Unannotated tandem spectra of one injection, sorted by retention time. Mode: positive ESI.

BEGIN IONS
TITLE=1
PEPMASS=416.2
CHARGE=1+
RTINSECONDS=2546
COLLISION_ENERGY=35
339.1 100
381.1 4
398.8 53
END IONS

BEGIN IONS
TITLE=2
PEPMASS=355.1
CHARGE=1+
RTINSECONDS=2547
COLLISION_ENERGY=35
283.2 2
299.1 100
337.2 5
END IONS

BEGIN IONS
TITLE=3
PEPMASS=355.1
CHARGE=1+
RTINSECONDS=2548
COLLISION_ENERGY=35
299.1 100
END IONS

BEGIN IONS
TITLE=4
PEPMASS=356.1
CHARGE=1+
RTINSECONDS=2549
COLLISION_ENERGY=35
299.1 92
300.1 100
END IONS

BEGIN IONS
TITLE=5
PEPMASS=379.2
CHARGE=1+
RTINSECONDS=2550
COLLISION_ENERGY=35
171.2 3
185.2 3
189.1 16
191.2 4
203.1 37
295.2 4
305.2 13
308.2 3
309.4 3
310.3 6
311.1 15
323.1 100
337.2 3
361.2 12
END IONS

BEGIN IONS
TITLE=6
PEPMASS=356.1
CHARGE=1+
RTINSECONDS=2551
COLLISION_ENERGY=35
299.2 100
300.1 63
END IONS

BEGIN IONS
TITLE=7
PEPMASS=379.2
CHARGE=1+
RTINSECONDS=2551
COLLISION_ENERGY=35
171.1 3
185.1 3
189.2 17
191.2 3
203.1 38
295.1 4
305.2 15
308.2 4
309.4 3
310.3 6
311.1 15
323.1 100
337.2 3
361.2 11
END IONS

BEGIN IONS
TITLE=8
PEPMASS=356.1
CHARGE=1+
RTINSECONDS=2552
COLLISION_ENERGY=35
299.2 88
300.1 100
END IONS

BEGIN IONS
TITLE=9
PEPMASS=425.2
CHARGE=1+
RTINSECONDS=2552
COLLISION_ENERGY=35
221.2 2
369.1 9
407.2 100
END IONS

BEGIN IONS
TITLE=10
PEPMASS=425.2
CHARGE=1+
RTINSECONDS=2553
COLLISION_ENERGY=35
369.2 8
407.2 100
END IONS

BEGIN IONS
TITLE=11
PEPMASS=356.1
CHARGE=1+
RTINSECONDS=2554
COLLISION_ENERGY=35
299.2 100
300.1 45
END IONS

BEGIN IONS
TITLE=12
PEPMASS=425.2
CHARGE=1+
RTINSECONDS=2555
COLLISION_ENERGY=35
369.2 7
407.2 100
END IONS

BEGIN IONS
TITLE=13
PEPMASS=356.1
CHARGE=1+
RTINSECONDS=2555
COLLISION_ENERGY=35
299.1 100
300.1 44
END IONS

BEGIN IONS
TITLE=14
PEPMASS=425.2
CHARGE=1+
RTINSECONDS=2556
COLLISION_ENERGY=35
369.2 8
407.1 100
END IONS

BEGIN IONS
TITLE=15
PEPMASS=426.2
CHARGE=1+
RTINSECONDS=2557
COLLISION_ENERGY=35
221.1 3
222.2 2
369.3 4
370.3 14
408.2 100
END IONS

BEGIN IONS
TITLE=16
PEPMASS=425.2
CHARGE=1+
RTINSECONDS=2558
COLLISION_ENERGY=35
369.2 8
407.2 100
END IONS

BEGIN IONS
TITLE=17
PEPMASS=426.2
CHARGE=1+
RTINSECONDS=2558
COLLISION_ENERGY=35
221.2 10
351.1 5
352.2 3
369.2 47
370.2 20
407.3 100
408.2 97
END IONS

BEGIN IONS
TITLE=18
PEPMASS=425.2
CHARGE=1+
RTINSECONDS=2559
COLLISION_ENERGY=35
369.2 8
407.1 100
END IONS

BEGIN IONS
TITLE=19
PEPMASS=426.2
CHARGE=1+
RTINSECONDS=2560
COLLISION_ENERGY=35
221.2 4
222.1 3
352.2 4
369.1 5
370.2 21
408.1 100
END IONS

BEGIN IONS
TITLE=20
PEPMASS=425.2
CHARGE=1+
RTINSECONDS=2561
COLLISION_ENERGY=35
369.2 8
407.2 100
END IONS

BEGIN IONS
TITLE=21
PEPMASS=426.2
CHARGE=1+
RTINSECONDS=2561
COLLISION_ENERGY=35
221.1 7
222.2 3
351.2 2
352.2 4
369.1 22
370.1 23
407.2 19
408.2 100
END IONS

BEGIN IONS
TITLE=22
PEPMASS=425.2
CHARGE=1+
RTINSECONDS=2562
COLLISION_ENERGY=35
369.1 10
407.2 100
END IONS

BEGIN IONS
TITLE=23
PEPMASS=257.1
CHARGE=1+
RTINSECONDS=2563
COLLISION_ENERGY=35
103.1 5
131.1 82
147.2 4
151.1 4
153.0 100
173.1 26
179.0 10
215.1 17
239.2 3
END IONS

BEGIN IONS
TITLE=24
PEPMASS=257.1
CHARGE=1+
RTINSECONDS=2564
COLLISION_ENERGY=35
103.0 5
131.1 81
147.1 3
151.1 4
153.1 100
173.1 26
179.1 8
215.1 21
229.2 2
239.1 2
END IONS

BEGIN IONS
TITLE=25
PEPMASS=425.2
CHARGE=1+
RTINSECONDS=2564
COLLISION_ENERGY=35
221.1 3
351.3 2
369.2 17
379.1 3
407.2 100
END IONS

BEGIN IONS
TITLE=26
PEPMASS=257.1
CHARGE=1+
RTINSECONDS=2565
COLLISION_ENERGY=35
103.1 6
131.1 86
147.1 3
151.1 4
153.0 100
173.0 26
179.0 8
215.1 21
239.1 2
END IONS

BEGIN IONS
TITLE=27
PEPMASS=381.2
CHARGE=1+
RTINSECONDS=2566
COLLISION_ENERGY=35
183.1 3
297.1 5
307.1 100
325.1 59
363.2 5
END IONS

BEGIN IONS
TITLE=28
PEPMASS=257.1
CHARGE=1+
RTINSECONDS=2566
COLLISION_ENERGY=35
103.1 6
131.1 84
147.2 4
151.1 4
153.0 100
173.1 26
179.1 9
215.1 18
229.2 2
239.1 3
END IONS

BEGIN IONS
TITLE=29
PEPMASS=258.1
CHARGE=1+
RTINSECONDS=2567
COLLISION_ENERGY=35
103.1 5
104.1 5
131.1 63
132.1 92
152.1 5
153.0 100
154.0 84
173.1 13
174.1 33
179.0 7
180.1 9
215.1 6
216.1 29
240.1 5
END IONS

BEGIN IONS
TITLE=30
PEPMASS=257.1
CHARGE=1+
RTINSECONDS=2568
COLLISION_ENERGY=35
103.1 5
131.1 82
147.1 4
151.0 4
153.0 100
173.1 25
179.0 10
215.1 19
239.1 2
END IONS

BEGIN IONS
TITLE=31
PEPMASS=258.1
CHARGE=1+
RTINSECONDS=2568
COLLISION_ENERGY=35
103.1 5
104.1 5
131.1 60
132.2 87
148.1 4
153.0 100
154.0 86
173.1 15
174.1 32
179.0 7
180.1 10
215.1 4
216.2 31
240.1 5
END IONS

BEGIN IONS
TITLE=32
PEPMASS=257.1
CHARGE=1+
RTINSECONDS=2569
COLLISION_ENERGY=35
103.1 5
131.1 80
147.2 3
151.1 4
153.0 100
173.0 26
179.0 9
215.2 18
239.0 2
END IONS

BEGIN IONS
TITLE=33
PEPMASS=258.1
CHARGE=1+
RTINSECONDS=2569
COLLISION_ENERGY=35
103.1 5
131.1 65
132.1 97
148.1 4
152.1 5
153.0 100
154.0 89
173.0 13
174.1 38
179.1 6
180.1 10
215.3 6
216.1 32
240.1 6
END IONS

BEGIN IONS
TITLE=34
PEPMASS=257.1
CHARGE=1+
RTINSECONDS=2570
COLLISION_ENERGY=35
103.2 5
131.1 82
147.2 3
151.1 4
153.1 100
173.0 27
179.1 10
215.2 19
239.1 3
END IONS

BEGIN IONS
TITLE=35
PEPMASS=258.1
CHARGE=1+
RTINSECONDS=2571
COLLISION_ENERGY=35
103.2 4
131.1 67
132.1 88
151.0 4
152.2 4
153.0 100
154.1 90
173.1 11
174.1 34
179.0 7
180.1 10
215.1 5
216.2 31
240.2 5
END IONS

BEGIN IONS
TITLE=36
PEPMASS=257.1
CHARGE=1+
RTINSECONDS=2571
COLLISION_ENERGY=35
103.1 5
131.1 80
147.2 4
151.1 4
153.1 100
173.1 26
179.1 9
215.1 20
239.1 3
END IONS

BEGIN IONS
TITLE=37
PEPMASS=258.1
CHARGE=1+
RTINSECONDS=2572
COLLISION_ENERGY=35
103.1 5
104.1 5
131.1 65
132.1 93
152.2 6
153.1 100
154.1 91
173.1 14
174.1 33
179.1 7
180.1 11
215.1 6
216.1 33
240.1 5
END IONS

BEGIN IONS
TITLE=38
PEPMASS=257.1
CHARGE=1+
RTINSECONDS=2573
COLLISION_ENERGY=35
103.1 5
131.1 77
147.2 3
151.1 5
153.0 100
173.1 25
179.1 9
215.1 19
239.2 3
END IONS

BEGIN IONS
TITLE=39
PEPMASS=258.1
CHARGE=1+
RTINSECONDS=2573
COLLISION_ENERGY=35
104.2 4
131.1 58
132.1 85
148.2 4
151.0 4
152.2 5
153.0 100
154.1 82
173.1 14
174.1 35
179.1 6
180.2 10
215.1 5
216.1 30
END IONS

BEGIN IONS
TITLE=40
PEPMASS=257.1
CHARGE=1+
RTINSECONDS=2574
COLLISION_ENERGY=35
103.2 6
131.1 79
147.1 3
151.0 3
153.0 100
173.0 24
179.0 7
215.1 18
239.1 3
END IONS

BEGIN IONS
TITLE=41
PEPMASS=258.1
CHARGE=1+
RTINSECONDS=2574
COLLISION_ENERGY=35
103.0 5
131.1 68
132.1 93
148.2 5
152.1 5
153.0 100
154.0 91
173.0 15
174.2 35
179.1 7
180.1 10
215.0 6
216.1 30
240.1 6
END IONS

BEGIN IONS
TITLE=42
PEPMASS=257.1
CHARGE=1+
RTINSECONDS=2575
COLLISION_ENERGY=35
103.0 4
131.1 79
147.2 4
151.1 5
153.0 100
173.1 26
179.1 9
215.2 17
239.1 3
END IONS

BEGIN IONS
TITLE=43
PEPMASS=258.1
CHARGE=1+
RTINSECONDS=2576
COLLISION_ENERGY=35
103.1 5
104.1 5
131.1 59
132.1 88
148.2 4
153.0 100
154.1 85
173.1 13
174.1 37
179.1 7
180.0 9
215.1 4
216.1 31
240.2 5
END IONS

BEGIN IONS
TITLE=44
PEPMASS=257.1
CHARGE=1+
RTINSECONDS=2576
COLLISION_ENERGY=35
103.1 5
131.1 85
147.1 4
151.1 5
153.1 100
173.1 28
179.0 9
215.1 17
239.1 3
END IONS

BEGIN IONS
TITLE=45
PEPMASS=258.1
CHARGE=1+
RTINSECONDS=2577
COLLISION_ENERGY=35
103.1 4
104.0 6
131.1 59
132.1 86
148.2 4
153.0 100
154.0 83
173.0 14
174.1 34
179.1 5
180.1 11
215.2 5
216.2 29
240.1 4
END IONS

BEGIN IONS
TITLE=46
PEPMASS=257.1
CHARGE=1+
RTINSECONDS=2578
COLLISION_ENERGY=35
103.1 5
131.0 83
147.2 4
151.1 4
153.0 100
173.1 26
179.1 10
215.2 22
239.1 3
END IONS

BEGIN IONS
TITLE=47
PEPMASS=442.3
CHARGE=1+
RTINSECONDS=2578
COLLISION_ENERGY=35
351.1 47
407.1 100
424.2 2
END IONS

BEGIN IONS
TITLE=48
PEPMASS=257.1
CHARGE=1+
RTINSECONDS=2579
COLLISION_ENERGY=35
103.1 4
131.0 84
147.2 4
151.1 5
153.0 100
173.2 26
179.1 9
215.2 21
END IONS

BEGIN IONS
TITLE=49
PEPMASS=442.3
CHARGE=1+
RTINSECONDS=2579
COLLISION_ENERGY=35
351.1 45
407.1 100
END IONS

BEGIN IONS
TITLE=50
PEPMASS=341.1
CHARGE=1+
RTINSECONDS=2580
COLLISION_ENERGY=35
147.1 2
165.1 8
221.1 4
285.1 100
END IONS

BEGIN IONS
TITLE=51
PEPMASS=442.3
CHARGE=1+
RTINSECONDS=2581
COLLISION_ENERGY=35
351.2 49
407.1 100
END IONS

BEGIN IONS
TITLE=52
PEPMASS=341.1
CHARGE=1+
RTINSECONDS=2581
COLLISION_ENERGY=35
147.1 3
165.1 8
221.2 4
285.1 100
END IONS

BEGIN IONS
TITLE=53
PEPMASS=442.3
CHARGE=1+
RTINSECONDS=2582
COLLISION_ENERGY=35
351.1 46
407.1 100
END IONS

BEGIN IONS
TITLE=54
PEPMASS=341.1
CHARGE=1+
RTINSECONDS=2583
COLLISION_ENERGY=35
147.0 2
165.1 8
221.2 5
285.1 100
END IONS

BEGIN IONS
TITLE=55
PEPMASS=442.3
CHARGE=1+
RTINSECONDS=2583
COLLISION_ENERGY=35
351.1 47
407.1 100
END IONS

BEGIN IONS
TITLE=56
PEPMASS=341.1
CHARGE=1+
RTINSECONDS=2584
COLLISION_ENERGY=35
147.1 2
165.0 8
221.1 4
285.1 100
END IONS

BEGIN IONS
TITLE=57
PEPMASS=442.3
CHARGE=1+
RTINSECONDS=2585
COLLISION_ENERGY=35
351.1 49
407.1 100
END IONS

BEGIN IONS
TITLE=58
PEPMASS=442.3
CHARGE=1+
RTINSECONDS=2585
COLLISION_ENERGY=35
351.1 49
407.1 100
END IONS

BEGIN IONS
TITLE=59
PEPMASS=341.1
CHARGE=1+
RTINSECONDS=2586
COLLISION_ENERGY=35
147.1 2
165.1 8
221.2 4
285.1 100
END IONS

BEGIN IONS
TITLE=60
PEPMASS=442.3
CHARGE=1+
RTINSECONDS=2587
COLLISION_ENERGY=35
351.1 47
407.1 100
END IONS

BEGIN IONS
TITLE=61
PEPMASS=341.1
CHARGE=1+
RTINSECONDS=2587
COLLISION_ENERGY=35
147.2 2
165.0 8
221.1 4
285.1 100
END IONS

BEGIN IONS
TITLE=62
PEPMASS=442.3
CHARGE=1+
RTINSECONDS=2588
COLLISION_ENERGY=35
351.1 46
407.1 100
END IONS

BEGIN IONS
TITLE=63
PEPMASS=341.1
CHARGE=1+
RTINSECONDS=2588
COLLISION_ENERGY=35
147.1 2
165.0 8
221.1 4
285.1 100
END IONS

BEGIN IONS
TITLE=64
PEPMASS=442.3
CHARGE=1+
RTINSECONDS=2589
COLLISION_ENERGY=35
351.1 45
407.1 100
END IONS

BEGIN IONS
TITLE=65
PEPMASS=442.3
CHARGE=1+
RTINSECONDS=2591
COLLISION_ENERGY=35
351.1 47
407.1 100
425.2 4
END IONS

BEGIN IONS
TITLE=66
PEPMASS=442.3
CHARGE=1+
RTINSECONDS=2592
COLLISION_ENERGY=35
351.1 40
407.1 100
425.1 8
END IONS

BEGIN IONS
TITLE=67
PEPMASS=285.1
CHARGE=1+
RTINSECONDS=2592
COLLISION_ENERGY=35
123.2 6
145.1 21
159.1 11
163.1 25
167.1 100
168.1 6
211.0 7
229.1 86
230.1 10
239.1 11
257.1 63
258.1 8
267.2 32
268.1 6
END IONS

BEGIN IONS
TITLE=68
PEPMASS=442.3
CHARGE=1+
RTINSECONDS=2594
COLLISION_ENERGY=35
351.1 34
407.1 100
424.5 3
425.2 12
END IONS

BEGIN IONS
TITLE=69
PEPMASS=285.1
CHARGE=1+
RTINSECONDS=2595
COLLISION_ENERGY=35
123.1 6
145.0 23
159.1 15
163.0 35
167.0 93
168.0 7
211.1 7
229.1 100
230.1 9
239.1 12
257.1 93
258.2 9
267.1 37
268.2 6
END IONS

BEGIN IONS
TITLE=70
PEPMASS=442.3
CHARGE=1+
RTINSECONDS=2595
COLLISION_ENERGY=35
351.1 31
407.1 100
424.5 3
425.2 11
END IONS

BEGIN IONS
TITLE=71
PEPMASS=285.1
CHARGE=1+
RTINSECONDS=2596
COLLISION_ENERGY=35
145.1 25
159.1 11
163.0 31
167.0 100
168.0 7
211.2 9
229.1 99
230.1 12
239.1 11
257.1 72
258.1 8
267.2 43
268.1 5
270.0 7
END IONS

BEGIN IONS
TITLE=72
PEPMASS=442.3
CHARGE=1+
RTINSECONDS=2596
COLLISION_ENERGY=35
351.1 27
407.1 100
425.0 10
END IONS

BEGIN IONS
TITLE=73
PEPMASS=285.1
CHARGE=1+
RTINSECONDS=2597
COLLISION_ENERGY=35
123.0 7
145.1 25
159.1 14
163.1 24
167.1 100
168.1 8
229.2 96
230.2 9
239.1 14
257.1 65
258.2 7
267.1 38
268.1 6
270.1 9
END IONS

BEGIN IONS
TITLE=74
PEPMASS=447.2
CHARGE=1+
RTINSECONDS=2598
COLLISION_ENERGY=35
375.2 2
379.2 3
391.2 100
392.3 3
429.2 35
END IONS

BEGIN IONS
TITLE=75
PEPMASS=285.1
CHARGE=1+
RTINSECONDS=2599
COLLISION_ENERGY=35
145.0 22
159.1 15
163.0 31
167.0 100
168.1 5
179.2 6
211.3 6
229.2 95
230.2 10
239.1 11
257.2 77
258.2 9
267.1 42
270.2 10
END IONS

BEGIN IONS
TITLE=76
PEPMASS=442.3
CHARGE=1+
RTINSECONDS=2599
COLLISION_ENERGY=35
351.1 25
407.1 100
425.2 4
END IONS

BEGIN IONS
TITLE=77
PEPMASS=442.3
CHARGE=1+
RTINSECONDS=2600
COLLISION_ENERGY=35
351.1 26
407.1 100
425.2 2
END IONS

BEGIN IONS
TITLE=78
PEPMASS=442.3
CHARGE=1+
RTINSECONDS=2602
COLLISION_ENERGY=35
351.1 25
407.1 100
425.1 3
END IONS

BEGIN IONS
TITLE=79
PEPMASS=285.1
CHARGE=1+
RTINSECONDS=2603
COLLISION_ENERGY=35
145.0 21
159.0 13
163.1 34
167.0 100
168.1 5
211.1 7
229.1 97
230.2 8
239.1 12
257.1 74
258.2 8
267.1 39
268.2 5
270.2 7
END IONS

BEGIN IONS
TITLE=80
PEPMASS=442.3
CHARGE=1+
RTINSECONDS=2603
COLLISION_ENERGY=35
351.1 26
407.1 100
424.2 4
425.0 2
END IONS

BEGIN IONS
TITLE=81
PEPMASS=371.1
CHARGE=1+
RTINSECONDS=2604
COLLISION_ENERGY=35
165.1 2
177.1 7
221.2 4
315.1 100
END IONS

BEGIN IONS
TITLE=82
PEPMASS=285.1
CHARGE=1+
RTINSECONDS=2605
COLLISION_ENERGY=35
123.1 6
145.0 22
159.0 9
163.1 26
165.1 8
167.0 100
168.1 7
211.1 8
229.1 94
230.2 11
239.1 12
257.1 65
258.2 8
267.1 42
END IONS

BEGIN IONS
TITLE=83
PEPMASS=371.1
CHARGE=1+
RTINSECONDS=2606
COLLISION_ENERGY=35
165.1 3
177.1 7
221.1 4
315.1 100
END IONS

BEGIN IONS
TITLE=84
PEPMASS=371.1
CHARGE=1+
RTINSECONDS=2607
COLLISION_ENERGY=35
165.1 2
177.1 7
221.2 4
315.1 100
END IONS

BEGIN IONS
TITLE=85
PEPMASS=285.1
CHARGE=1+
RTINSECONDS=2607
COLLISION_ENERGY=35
123.1 6
145.1 19
159.1 12
163.1 31
165.1 15
167.0 100
211.0 8
229.1 95
230.1 7
239.1 12
257.1 68
258.2 8
267.1 41
270.1 7
END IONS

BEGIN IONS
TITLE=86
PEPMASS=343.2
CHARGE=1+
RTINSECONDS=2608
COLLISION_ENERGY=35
287.1 100
END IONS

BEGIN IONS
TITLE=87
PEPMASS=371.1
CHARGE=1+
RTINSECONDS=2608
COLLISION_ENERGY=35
165.1 2
177.1 8
221.2 4
315.1 100
END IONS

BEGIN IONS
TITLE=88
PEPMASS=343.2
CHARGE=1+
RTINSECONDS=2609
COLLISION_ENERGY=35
287.1 100
END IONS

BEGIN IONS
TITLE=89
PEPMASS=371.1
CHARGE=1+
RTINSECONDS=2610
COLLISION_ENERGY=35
165.1 2
177.1 7
221.1 4
315.1 100
END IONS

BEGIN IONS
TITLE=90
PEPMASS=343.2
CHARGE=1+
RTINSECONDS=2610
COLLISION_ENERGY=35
287.1 100
END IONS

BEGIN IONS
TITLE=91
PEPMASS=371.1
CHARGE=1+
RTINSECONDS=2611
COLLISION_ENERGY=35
165.1 2
177.2 7
221.1 4
315.1 100
END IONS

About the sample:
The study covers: Glycyrrhiza glabra, Glycyrrhiza pallidiflora, Glycyrrhiza uralensis
Mass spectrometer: LTQ-FT (Thermo Fisher Scientific)
Sample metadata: organism: Glycyrrhiza glabra; isolate: KDRI2022_SE34_GG0001; tissue: leaf
Title: Comparison of leaf metabolits among Glycyrrhiza species
